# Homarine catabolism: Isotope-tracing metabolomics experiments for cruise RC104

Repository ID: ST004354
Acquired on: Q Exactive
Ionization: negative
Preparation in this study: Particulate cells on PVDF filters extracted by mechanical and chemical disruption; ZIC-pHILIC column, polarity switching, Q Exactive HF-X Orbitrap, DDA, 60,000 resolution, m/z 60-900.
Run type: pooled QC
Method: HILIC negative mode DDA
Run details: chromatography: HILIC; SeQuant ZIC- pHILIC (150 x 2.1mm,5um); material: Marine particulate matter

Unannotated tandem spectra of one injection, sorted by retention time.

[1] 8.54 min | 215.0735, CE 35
215.0735:100 66.9648:21 149.1155:14 65.9570:10 147.0997:9 143.9997:5 144.0079:5 93.0527:4 142.9964:4 138.0385:3 78.9176:3 159.0106:2 92.0492:2 139.0417:2 158.0074:2 148.9609:1 171.0191:1 172.0032:1 64.9690:1 197.0814:1

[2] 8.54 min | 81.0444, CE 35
80.9155:100

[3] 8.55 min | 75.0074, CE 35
59.9660:100

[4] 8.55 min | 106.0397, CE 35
106.0398:100 65.0133:14 64.0180:11 59.9953:5 79.0930:1 62.9759:1 92.0715:1

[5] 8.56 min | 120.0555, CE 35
120.0556:100 80.9156:24 65.0133:5 79.0289:3 58.9886:3 96.0872:3 106.9256:3

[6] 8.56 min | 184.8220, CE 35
80.9155:100 184.8221:90 78.9176:2

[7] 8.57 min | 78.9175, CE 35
78.9176:100

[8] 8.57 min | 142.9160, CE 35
80.9156:100 85.0849:34 76.0612:33 56.0830:32 124.0510:31 131.8275:26 61.9644:24

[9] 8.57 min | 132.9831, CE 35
132.9833:100 93.0000:37 91.0289:12 74.9895:10 65.0133:10 106.0399:9 74.9925:5 115.0209:4 82.0398:4 66.0085:4 57.9535:4

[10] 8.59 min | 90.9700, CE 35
90.9701:100 74.9895:18 50.0024:8 59.9660:3 75.9609:3 64.0180:2 59.0126:2 75.8931:1 78.0238:1

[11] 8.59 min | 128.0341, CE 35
128.0341:100 82.0286:2 63.9563:1 70.1041:1

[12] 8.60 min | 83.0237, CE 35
83.0238:100 66.9580:8

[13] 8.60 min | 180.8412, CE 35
180.8411:100 78.9176:86 99.9246:19 74.9926:6 80.9156:4 140.9644:3

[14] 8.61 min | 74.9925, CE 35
74.9925:100 59.9660:1

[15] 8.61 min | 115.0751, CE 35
115.0753:100 71.0489:15 71.0126:13 74.9925:10 59.0126:6 97.9301:5 95.8750:4 66.0531:4 79.0445:4 96.8691:4

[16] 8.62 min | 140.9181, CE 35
74.9925:100 78.9176:36 79.0704:10 87.9257:10 114.9279:10 76.0242:9 77.0684:9 95.9663:8

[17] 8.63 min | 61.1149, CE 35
60.9918:100

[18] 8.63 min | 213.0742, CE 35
213.0779:100 64.9690:21 149.1154:12 63.9612:9 147.0998:7 142.0041:5 141.0005:3 93.0526:3 92.0493:3 136.0427:3 157.0152:2 137.0462:2 156.0115:2 65.9684:1 148.1123:1 146.0965:1 66.9648:1

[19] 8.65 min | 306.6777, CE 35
306.6777:100 80.9156:74 78.9176:33 202.8202:4 218.1957:3 182.8239:2

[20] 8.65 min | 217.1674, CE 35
78.9176:100 80.9155:9 158.8441:7 94.9796:3 149.8844:2 124.0787:2 97.8913:2 107.8968:2 58.9661:2 63.9141:2

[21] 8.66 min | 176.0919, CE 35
82.0650:100 78.9176:88 176.0920:87 94.9796:79 144.0652:17 134.0712:13 97.9299:12 126.0553:10 88.0391:8 96.0440:8 114.0549:8 86.9568:7 62.0355:6

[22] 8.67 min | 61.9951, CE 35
61.9871:100 61.9952:35 60.9919:1

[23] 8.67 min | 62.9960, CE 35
62.9961:100 60.9918:1

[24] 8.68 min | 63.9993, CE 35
63.9914:100 63.9994:35 63.9612:3

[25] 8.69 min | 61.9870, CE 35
61.9871:100 61.9951:33 60.9919:1

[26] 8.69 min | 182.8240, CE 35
182.8242:100 80.9156:56 78.9176:56

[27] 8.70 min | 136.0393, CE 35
78.9176:100 63.9613:13 65.0133:13 65.9972:11 136.0389:10 92.0494:9 86.9428:9 108.9815:9 100.8626:9

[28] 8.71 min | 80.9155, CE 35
80.9156:100

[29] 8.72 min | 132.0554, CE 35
91.0289:100 132.0557:76 67.0289:66 105.0447:34 81.0444:23 93.0000:15 77.0131:10 82.0838:9 78.9505:9 105.9174:8 64.0179:8 95.9020:8 78.9803:7 78.9333:7

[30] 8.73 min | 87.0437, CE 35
87.0439:100 79.1496:5 69.4613:4 60.2078:4

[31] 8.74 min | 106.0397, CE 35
106.0398:100 65.0133:17 64.0180:11 59.9953:5 83.9107:1 72.9932:1

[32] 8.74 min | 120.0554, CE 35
120.0555:100 80.9156:18 93.0333:5 61.9870:4 79.0290:3 86.9327:3 50.0282:3 88.0870:2

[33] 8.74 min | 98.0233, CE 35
98.0235:100 68.9800:4 61.9010:4

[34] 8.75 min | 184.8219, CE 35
80.9156:100 184.8222:88

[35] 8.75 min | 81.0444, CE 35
80.9156:100

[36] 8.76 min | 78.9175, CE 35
78.9176:100

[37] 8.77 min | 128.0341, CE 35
128.0342:100 82.0285:3 67.0101:2 102.8921:2 73.0394:2 88.9437:2 103.8733:2 69.9039:2

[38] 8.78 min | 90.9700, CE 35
90.9701:100 74.9895:18 50.0024:8 75.9609:3 59.9661:3 59.0127:2 65.0134:1

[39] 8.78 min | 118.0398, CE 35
78.9177:100 118.0396:82 91.0288:34 100.9248:32 77.0133:28 64.0181:18

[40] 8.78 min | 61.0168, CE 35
60.9919:100
